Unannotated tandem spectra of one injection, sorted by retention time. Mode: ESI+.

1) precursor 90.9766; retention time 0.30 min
79.018,999 88.023,372 90.977,83

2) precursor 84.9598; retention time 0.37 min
84.960,999 85.076,620 85.040,134
85.048,94 85.029,33 84.911,31

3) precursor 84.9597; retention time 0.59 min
84.960,999 85.076,135 85.048,131
85.040,129 85.029,96 85.084,60
85.065,56

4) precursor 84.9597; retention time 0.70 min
84.960,999 85.040,132 85.028,99
85.048,99 85.076,91 85.065,80
85.084,32

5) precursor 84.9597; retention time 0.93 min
84.960,999 85.040,148 85.029,133
85.047,120 85.076,94 85.084,44
85.065,42

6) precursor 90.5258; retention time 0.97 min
79.018,999 88.023,406

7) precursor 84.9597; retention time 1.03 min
84.960,999 82.004,8

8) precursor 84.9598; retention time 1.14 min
84.960,999 85.040,159 85.029,149
85.048,146 85.076,139 85.065,69
85.084,31

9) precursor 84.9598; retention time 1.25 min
84.960,999 85.048,156 85.040,152
85.029,126 85.076,104 85.065,45
85.084,13

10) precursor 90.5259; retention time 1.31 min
79.018,999 88.023,481

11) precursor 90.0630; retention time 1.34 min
79.018,999 88.023,350 90.063,105
87.004,59

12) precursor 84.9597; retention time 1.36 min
84.960,999 85.040,173 85.029,130
85.048,113 85.076,77 85.065,59
85.084,17

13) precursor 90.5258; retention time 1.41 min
79.018,999 88.023,451

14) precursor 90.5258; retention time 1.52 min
79.018,999 88.023,574

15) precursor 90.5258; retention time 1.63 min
79.018,999 88.023,576

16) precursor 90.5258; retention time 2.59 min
79.018,999 88.023,301

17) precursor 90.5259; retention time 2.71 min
79.018,999 88.023,456

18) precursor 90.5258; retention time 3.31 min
79.018,999 88.023,498

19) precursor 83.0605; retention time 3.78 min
83.061,999 83.049,662 83.086,217

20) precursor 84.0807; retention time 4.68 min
84.081,999 80.957,43

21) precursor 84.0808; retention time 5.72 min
84.045,999 84.081,414

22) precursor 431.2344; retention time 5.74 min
375.172,999 263.046,841 319.109,746

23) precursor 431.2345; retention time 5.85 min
375.172,999 263.047,804 319.109,734

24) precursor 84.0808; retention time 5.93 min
84.045,999 84.081,601 84.056,163

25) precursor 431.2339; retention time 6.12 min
375.172,999 263.046,805 319.109,758

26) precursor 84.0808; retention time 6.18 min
84.045,999 84.081,620 84.056,219

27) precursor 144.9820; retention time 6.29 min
121.966,999 100.112,145 103.956,128
144.982,86

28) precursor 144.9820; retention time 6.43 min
121.966,999 100.112,159 103.956,131
144.982,80

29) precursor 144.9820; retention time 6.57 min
121.966,999 100.112,162 103.955,126
144.982,73

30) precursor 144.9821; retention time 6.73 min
121.966,999 100.112,149 103.956,132
144.982,78

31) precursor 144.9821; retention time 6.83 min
121.966,999 100.112,206 103.956,130
144.982,82

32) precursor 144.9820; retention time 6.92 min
121.966,999 100.112,177 103.956,136
144.982,84

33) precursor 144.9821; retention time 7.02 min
121.966,999 100.112,196 103.956,146
144.982,92

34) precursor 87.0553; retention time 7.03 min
87.055,999 87.092,129 87.100,27

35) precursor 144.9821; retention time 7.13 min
121.966,999 100.112,174 103.956,130
144.982,82

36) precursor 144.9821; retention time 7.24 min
121.966,999 100.112,163 103.956,133
144.982,88

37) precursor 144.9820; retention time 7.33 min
121.966,999 100.112,192 103.956,139
144.982,80

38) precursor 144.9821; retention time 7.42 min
121.966,999 100.112,229 103.956,140
144.982,83

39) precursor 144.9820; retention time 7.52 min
121.966,999 100.112,250 103.956,130
144.982,81

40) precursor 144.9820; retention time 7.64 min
121.966,999 100.112,397 103.955,141
144.982,84

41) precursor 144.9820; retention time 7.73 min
121.966,999 100.112,182 103.955,117
144.982,79

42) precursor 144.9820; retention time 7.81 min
121.966,999 100.112,134 103.956,126
144.982,78

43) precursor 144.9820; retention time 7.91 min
121.966,999 103.956,129 100.112,116
144.982,84

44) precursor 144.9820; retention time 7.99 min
121.966,999 100.112,131 103.956,122
144.982,76

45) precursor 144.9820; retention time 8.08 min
121.966,999 100.112,152 103.955,136
144.982,97

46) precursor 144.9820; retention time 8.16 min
121.966,999 100.112,149 103.956,135
144.982,99

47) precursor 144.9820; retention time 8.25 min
121.966,999 103.956,131 100.112,131
144.982,82

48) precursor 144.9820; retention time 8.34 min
121.966,999 100.112,175 103.956,142
144.982,96

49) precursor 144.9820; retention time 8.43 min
121.966,999 100.112,163 103.955,146
144.982,76

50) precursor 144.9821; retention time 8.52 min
121.966,999 100.112,205 103.956,135
144.982,107

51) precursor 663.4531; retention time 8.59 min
495.266,999 439.203,639 551.328,409
383.141,397 327.078,261 607.391,229
663.455,51

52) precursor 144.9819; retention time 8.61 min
121.966,999 103.955,120 100.112,108
144.982,77

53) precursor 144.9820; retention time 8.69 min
121.966,999 100.112,157 103.956,134
144.982,72

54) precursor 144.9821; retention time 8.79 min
121.966,999 100.112,176 103.956,133
144.982,82

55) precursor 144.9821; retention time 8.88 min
121.966,999 100.112,147 103.956,127
144.982,93

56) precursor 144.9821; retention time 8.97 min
121.966,999 100.112,133 103.956,113
144.982,92

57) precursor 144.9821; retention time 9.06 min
121.966,999 103.956,139 100.112,130
144.982,84

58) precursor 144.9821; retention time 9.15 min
121.966,999 103.956,129 100.112,111
144.982,74

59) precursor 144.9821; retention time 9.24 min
121.966,999 103.956,141 100.112,114
144.982,79

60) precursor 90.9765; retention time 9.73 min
88.004,999 89.002,541 90.977,400
77.969,87 84.946,71 81.035,55

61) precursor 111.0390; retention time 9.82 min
88.004,999 97.010,437 87.004,307
79.018,94 99.013,41

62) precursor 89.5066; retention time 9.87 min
87.004,999 77.999,103

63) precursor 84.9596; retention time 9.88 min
84.960,999 85.040,156 85.076,100
84.911,23 85.065,19 85.084,19

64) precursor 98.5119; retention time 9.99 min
87.004,999 90.948,151 77.999,98
96.009,70

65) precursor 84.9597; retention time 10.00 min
84.960,999 85.040,115 85.076,92
85.047,83 85.029,53 85.065,39

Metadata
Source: Homo sapiens
MS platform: Q Exactive
Preparation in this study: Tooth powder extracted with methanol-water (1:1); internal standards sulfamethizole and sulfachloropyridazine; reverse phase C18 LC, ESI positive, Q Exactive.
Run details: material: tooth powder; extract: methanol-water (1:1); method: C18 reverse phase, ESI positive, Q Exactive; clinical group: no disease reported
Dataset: phase2 1000 teeth
MassIVE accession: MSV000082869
